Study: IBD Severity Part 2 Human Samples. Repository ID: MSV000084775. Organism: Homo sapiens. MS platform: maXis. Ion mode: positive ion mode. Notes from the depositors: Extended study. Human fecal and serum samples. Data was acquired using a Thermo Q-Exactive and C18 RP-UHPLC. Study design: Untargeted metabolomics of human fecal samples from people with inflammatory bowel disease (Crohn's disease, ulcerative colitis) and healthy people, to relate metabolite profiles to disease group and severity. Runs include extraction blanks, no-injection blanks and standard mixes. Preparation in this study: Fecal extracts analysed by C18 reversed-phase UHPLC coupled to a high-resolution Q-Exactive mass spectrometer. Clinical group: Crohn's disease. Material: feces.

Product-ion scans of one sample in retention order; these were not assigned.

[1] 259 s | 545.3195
124.077 8
166.085 9
271.142 21
297.158 30
298.170 10
406.216 16
418.210 8
419.221 20
420.230 20
421.236 100
422.242 45
423.237 11
543.298 7
545.313 17

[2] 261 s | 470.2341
137.058 4
172.114 5
180.101 9
187.098 6
205.108 4
218.117 5
238.085 5
317.151 4
345.144 100
346.149 17
347.108 16
347.150 5
348.107 4
406.302 4

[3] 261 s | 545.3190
180.100 5
234.115 5
271.142 18
297.159 33
298.165 21
404.199 7
406.213 12
418.211 6
419.221 22
420.226 30
421.237 100
422.237 34
543.293 7
545.318 8

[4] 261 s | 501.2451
124.075 15
155.091 9
159.078 11
166.083 12
180.100 10
203.090 11
224.068 22
257.134 9
263.144 11
345.144 33
346.150 9
363.153 27
499.196 19
501.238 100

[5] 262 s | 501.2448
99.042 8
126.055 8
155.089 7
180.102 9
203.090 7
208.079 9
219.090 23
219.122 7
220.133 16
273.170 7
278.144 8
345.145 12
473.208 9
501.240 100

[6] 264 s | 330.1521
70.065 34
91.053 12
109.044 39
123.060 31
135.060 33
136.068 21
150.072 11
151.039 34
161.076 12
163.091 31
178.103 14
192.118 100
193.124 16
330.149 51

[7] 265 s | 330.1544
70.064 68
91.054 19
109.044 55
123.059 54
135.060 59
136.066 26
147.059 16
148.067 17
151.039 38
161.075 22
163.092 48
178.102 22
192.118 100
193.124 13

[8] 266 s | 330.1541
70.065 65
91.054 11
109.044 41
123.060 44
135.060 44
136.066 21
147.060 13
148.068 15
150.071 10
151.039 38
161.076 18
163.091 46
192.119 100
330.152 35

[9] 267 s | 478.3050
182.096 7
210.090 8
211.111 16
212.112 7
224.083 9
238.122 96
239.126 16
268.133 72
269.136 14
380.332 100
381.335 30
398.342 35
399.345 12
478.300 17

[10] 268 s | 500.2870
380.331 100
381.336 27
382.337 6
500.281 100

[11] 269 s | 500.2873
109.102 6
180.099 11
380.330 100
381.334 31
465.184 8
467.194 3

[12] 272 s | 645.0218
124.080 59
155.095 44
206.078 48
210.114 47
221.136 64
246.977 41
381.262 41
517.231 73
518.217 47
545.215 45
567.184 53
589.286 43
642.297 100
643.297 41

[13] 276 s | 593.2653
343.164 80
344.169 37
395.229 56
413.236 82
414.243 31
431.246 59
449.261 25
465.222 82
466.230 65
493.197 80
511.204 100
512.208 31
529.219 40
591.314 31

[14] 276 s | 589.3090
343.166 28
348.205 21
392.197 14
395.226 12
406.214 15
413.235 14
421.239 19
464.218 100
465.225 87
466.233 50
467.240 14
493.192 20
511.207 20
589.304 21

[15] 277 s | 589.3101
299.138 9
343.165 17
346.191 10
348.209 21
392.197 12
406.213 18
421.236 18
447.215 9
462.201 13
463.210 9
464.218 100
465.225 85
466.231 45
467.239 14

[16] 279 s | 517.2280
116.071 7
124.076 6
142.939 100
142.979 6
143.938 6
159.119 12
166.086 6
192.118 11
323.040 7
324.138 6
346.179 6
412.062 6
468.287 6
515.197 7

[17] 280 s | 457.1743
91.053 7
103.054 8
117.070 11
167.086 15
181.101 12
182.096 23
210.090 18
211.113 26
222.104 7
238.122 100
239.125 17
250.124 4
268.132 44
269.136 8

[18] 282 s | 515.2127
142.938 100
144.941 4
160.948 3
310.176 3
395.257 25
396.258 11
417.237 6
435.257 7
451.241 3
515.206 52

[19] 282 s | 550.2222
411.221 34
412.225 8
429.232 32
430.239 6
447.241 100
448.244 21
465.251 4
509.187 33
510.190 8
527.199 64
528.199 22
529.208 9
545.209 24
546.217 7

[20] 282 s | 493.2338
120.956 5
235.169 4
371.258 10
395.256 100
396.260 33
397.265 6
429.231 6
431.262 5
447.243 7
465.259 3
472.342 13
473.348 6

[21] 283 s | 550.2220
411.222 21
412.227 6
429.230 35
430.233 9
447.241 98
448.246 24
449.246 6
509.188 34
510.188 9
527.199 100
528.200 24
529.197 11
545.206 26
546.214 7

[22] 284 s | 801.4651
148.112 7
180.101 14
209.131 15
291.169 11
303.170 78
304.176 17
374.206 16
387.215 14
499.291 26
500.290 12
511.291 100
512.296 40
513.294 7
676.377 12

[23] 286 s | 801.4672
148.111 7
180.102 17
209.129 17
291.172 8
303.170 100
304.171 22
374.207 22
387.217 20
499.292 20
500.294 6
511.291 86
512.295 30
676.372 10
677.371 9

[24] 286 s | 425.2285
120.084 24
127.063 24
172.110 28
187.100 90
187.135 54
190.085 42
192.080 50
204.102 48
205.108 100
218.116 41
249.136 54
250.141 43
379.211 39
380.220 31

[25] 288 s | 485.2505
187.100 6
188.142 6
204.102 5
218.116 4
219.090 7
219.127 3
224.070 14
233.140 7
234.145 4
246.149 13
411.208 7
439.197 4
457.211 8
485.244 100

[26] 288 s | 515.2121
96.087 5
142.084 5
142.937 100
145.098 5
154.929 6
160.945 5
180.100 7
267.103 5
388.214 7
395.254 12
440.296 11
442.211 6
487.225 7
515.205 15

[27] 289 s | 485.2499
126.054 4
187.099 5
192.079 5
219.088 11
219.125 17
224.070 6
233.140 5
237.137 4
246.148 5
249.138 6
265.129 4
411.205 8
457.213 10
485.243 100

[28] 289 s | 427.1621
91.052 17
117.069 11
180.098 9
182.097 22
195.118 10
210.092 24
213.157 6
238.123 100
239.124 25
255.213 13
273.221 9
301.155 7
412.315 7
425.239 8

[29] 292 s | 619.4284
89.059 22
133.085 32
144.076 18
166.089 14
177.111 21
393.971 17
415.971 11
437.340 16
455.351 20
455.989 15
475.993 13
477.987 33
540.005 100
558.016 28

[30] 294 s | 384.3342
67.053 15
72.081 36
93.070 10
95.087 16
107.087 10
117.070 10
121.063 8
121.100 17
149.133 9
161.131 9
330.281 11
348.289 100
349.294 26
365.318 18

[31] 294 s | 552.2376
89.059 22
133.086 23
357.279 17
395.226 66
396.229 18
413.237 100
414.240 23
431.247 48
449.259 21
493.193 57
511.203 80
512.208 23
529.213 64
530.218 19

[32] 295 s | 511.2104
357.280 28
358.280 9
395.224 31
413.237 62
414.244 19
431.248 32
432.250 15
449.262 10
450.260 9
451.261 5
493.192 61
494.192 22
495.207 5
511.203 100

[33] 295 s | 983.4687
357.277 81
358.282 28
397.272 24
398.273 8
495.241 18
511.204 52
512.210 13
517.220 54
529.214 77
530.217 21
547.221 14
885.486 100
886.491 54
887.491 20

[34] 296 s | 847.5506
339.267 11
357.278 100
358.281 28
375.288 4

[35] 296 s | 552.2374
73.028 17
89.058 33
133.085 36
357.277 16
395.226 63
413.235 100
414.238 32
431.246 55
449.257 33
493.190 51
494.195 15
511.203 70
512.206 21
529.213 60

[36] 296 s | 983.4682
357.278 100
358.282 28
397.269 19
495.235 19
511.203 41
512.207 11
517.218 58
529.213 59
530.219 23
547.224 12
867.471 10
885.485 97
886.488 45
887.485 19

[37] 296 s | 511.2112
154.931 5
161.132 5
163.150 6
357.276 6
395.225 75
396.229 15
413.236 100
414.239 28
431.244 49
432.246 14
449.257 27
450.257 5
493.190 25
494.196 8

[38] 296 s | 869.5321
357.278 5
379.261 4
397.271 100
398.274 29
399.274 5
495.236 10
496.238 3

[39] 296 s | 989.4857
357.278 18
358.282 8
397.271 7
495.234 4
517.220 100
518.223 26
519.220 7
529.210 4
531.209 4
535.224 8
615.185 5
793.529 4
887.495 9
891.499 4

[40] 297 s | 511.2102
89.060 8
207.054 5
303.125 6
357.278 7
395.225 65
396.232 10
413.235 100
414.239 27
431.247 43
432.247 9
449.256 16
450.262 8
493.191 19
494.194 6

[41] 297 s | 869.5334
89.059 6
133.086 4
357.278 12
358.282 4
379.261 4
397.271 100
398.273 27
399.277 6
495.237 8

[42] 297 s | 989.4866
142.937 4
357.276 16
358.280 5
397.270 7
398.275 4
500.213 4
517.221 100
518.227 25
519.220 12
535.230 10
615.183 4
887.492 7
888.489 4
891.504 4

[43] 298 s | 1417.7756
339.275 8
357.277 100
358.282 24
375.290 62
376.295 13
433.204 6
495.237 8
749.565 28
750.568 18
767.582 6
847.537 52
848.540 42
849.549 11
943.511 5

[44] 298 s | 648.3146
73.026 9
87.045 9
89.059 15
124.081 10
133.086 22
155.098 10
177.114 9
357.277 13
382.188 9
493.196 14
511.204 13
529.207 13
555.164 18
648.308 100

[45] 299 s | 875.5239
89.060 17
124.078 9
133.084 21
146.093 11
168.114 8
177.110 41
199.125 9
243.148 10
285.255 18
303.170 6
357.281 100
358.283 24
398.275 10
497.244 8

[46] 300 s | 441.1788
91.053 6
117.068 10
195.113 4
196.111 36
197.116 4
224.106 7
252.137 100
253.141 18
254.142 4

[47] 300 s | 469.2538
142.937 27
187.098 74
188.105 33
188.142 62
204.102 46
208.075 100
218.120 46
233.139 36
246.147 78
265.128 42
395.210 44
423.202 39
441.215 60
442.212 33

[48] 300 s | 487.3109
89.059 42
136.089 19
142.938 100
159.077 18
174.097 20
180.102 18
357.283 21

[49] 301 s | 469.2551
107.047 19
126.055 18
159.101 20
187.097 50
188.100 19
188.143 35
204.099 26
208.072 100
218.115 27
233.138 70
246.147 68
265.133 27
395.207 20
441.213 46

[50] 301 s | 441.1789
117.069 8
195.112 3
196.110 36
197.112 7
224.104 7
252.135 100
253.139 13

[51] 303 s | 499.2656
126.054 12
137.058 25
187.098 40
188.141 16
204.100 18
218.116 31
233.101 13
233.140 55
238.085 87
239.087 16
246.146 100
247.149 16
425.223 29
471.223 46

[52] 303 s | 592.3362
73.027 29
80.053 26
89.059 94
102.067 30
124.080 33
133.084 100
146.092 29
177.111 36
180.101 30
188.102 17
210.115 21
343.164 43
344.162 19
481.255 16

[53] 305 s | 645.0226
89.058 74
102.067 62
124.080 37
133.085 100
146.098 30
157.084 24
168.108 28
177.112 51
221.132 26
232.132 29
276.154 38
485.663 27
622.030 26
645.013 78

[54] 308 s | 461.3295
105.070 5
124.078 4
199.152 4
229.071 4
335.235 3
409.262 3
458.316 5
461.325 100

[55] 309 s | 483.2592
102.086 5
119.086 5
128.073 5
162.112 100
163.117 14
171.114 4
215.177 5
241.191 5
266.156 11
267.157 29
268.161 13
325.171 5
335.191 5
424.179 9

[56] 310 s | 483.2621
133.096 10
135.118 10
137.094 9
147.114 6
162.112 100
163.117 12
255.213 8
266.152 16
267.154 36
268.163 8
322.143 11
352.720 6
424.172 10
469.288 7

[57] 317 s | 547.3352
134.097 15
149.135 7
162.110 12
180.101 100
181.105 8
243.146 13
257.164 20
297.157 8
298.164 13
299.173 7
303.168 34
304.173 9
422.246 10
544.329 14

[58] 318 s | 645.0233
345.138 29
365.139 32
388.213 32
471.242 31
615.279 33
616.204 31
643.270 80
645.023 100

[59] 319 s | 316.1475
124.077 11
125.080 8
178.052 7
180.102 100
181.108 7
187.151 7
204.030 15
206.049 17
222.042 22
240.053 20
250.928 6
256.261 6
258.070 11
272.074 6

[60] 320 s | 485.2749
103.042 6
162.112 100
163.114 8
342.170 3
413.311 4
426.195 11
427.199 5
